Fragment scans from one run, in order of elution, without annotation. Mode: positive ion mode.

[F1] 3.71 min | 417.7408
strong (>30%): 321.0138 310.9926 272.0555 245.1217 244.1148 209.0100 199.0935 178.1179 177.1770 177.1086

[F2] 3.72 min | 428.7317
strong (>30%): 428.7316
medium (5-30%): 425.7288 261.0038
weak (<5%): 427.1720 426.7368 425.2159 393.2015 371.2539 346.9575 262.1208

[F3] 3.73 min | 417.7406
strong (>30%): 341.1129 339.2588 319.1438 311.0708 302.0568 301.9214 287.1411 286.0156 283.1150 226.9578

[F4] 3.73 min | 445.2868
strong (>30%): 425.7313 365.0518 356.1230 345.1603 315.1486 303.1432 291.1944 283.1191 280.0064 195.0465

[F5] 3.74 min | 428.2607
strong (>30%): 426.2223 425.2250 403.2225 331.1728 326.8264 322.0946 312.9868 295.0406 233.0664 177.1147

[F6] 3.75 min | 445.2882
strong (>30%): 425.7193 425.2204 375.2032 284.1442 221.1369 195.1240
medium (5-30%): 350.1758 240.1075 218.1032 211.8945

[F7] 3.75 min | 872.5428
strong (>30%): 759.7501 739.0623 630.0599 622.7184 538.8674 537.4481 265.1644 223.1495 221.1392 219.1211

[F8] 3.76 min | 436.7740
strong (>30%): 435.1963 393.2071 353.1730 318.9131 313.0557 305.1555 278.8842 229.1525 209.0054 177.1129

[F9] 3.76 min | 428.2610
strong (>30%): 425.2098 403.7112 403.2295 377.0613 352.0569 348.1465 322.9981 297.1270 253.1039 177.0963

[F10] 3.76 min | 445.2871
strong (>30%): 435.2162 425.2222 376.4150 327.1971 262.1283 261.1319 240.1133 221.1484 218.0964 177.1133

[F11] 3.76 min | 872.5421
strong (>30%): 859.6699 855.4956 689.3026 567.9681 530.1829 529.3303 345.0773 259.9472 224.1536 221.1407

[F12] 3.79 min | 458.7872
strong (>30%): 438.2410 436.7057 391.1904 373.0653 330.9622 326.9463 274.1235 270.1009 255.9402 177.1318

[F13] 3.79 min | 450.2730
strong (>30%): 447.7364 447.2338
medium (5-30%): 448.7415 335.0222 327.1251 319.0798 300.1624 290.1300 284.9284 220.9836

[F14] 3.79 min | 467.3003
strong (>30%): 447.7409 447.2374 391.0289 375.1971 306.1554 277.0947 196.0854 185.0994 177.1192 174.0732

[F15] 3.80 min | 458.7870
strong (>30%): 435.2095 379.2643 354.0105 341.8522 294.0287 246.9042 221.1403 179.1159 177.1150 165.0363

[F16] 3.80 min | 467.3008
strong (>30%): 449.2374 391.1913 372.1899 349.1984 347.1656 328.1709 259.1156 240.1103 219.1233 196.1255

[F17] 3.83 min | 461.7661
strong (>30%): 448.2443 393.4711 385.0800 291.9307 269.9709 265.1775 254.9175 250.1779 221.1162 177.1242

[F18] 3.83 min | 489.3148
strong (>30%): 479.2435 469.2347 368.9406 347.1918 333.1667 328.1641 221.1477 205.1963 186.1183 177.1240

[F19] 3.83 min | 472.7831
strong (>30%): 469.7505 221.0298
medium (5-30%): 447.7365 435.2253 429.0677 356.9313 344.0905 337.6676 269.0271 196.0025

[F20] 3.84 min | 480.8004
strong (>30%): 463.2594 221.1388 177.1113
medium (5-30%): 447.2324 384.0300 356.1282 335.9885 331.2059 277.9666 263.1436

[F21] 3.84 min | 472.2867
strong (>30%): 470.2597 469.7467 469.2486 452.7303 291.1902 284.1412 251.0808 229.1023
medium (5-30%): 300.0636 177.1101

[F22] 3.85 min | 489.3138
strong (>30%): 479.2466 447.2440 287.1489 284.1344 265.1660 262.1358 233.0713 221.1404 177.1182 175.0984

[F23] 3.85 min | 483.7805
strong (>30%): 474.3939 438.2477 435.2280 375.1977 362.1420 355.8604 331.1751 200.0949 177.1123 167.0855

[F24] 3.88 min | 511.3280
strong (>30%): 491.2503 480.4867 375.1953 337.1812 333.1165 321.9683 277.1387 223.1506 204.9498 188.1046

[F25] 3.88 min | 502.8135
strong (>30%): 469.2465 461.1230 394.4313 386.9540 318.1174 283.1747 271.0869 239.1476 219.1258 198.1174

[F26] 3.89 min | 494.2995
strong (>30%): 492.2607 491.7650 491.2599 321.1215 177.1079
medium (5-30%): 435.2245 373.0749 280.1804 251.1049 170.9599

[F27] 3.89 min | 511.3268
strong (>30%): 507.2655 491.2708 479.2477 309.1897 243.1172 221.1453 196.0861
medium (5-30%): 481.2436 442.4791 267.1808

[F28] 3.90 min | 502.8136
strong (>30%): 380.9025 375.1976 349.8400 308.0390 284.1794 263.0745 259.0450 239.1479 202.1024 177.1139

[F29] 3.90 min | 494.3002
strong (>30%): 491.7662 491.2459 440.9875 371.1474 350.8007 327.1951 326.1705 295.1954 219.0803 177.1148

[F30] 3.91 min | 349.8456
strong (>30%): 322.1274 313.2050 299.9381 295.2052 251.0969 241.1147 240.1092 229.0403 228.1766 189.0500

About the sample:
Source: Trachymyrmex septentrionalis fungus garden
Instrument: maXis
Extract: dichloromethane/methanol
Method: C18 reversed phase, ESI, maXis Q-TOF
Material: fungus garden
Project: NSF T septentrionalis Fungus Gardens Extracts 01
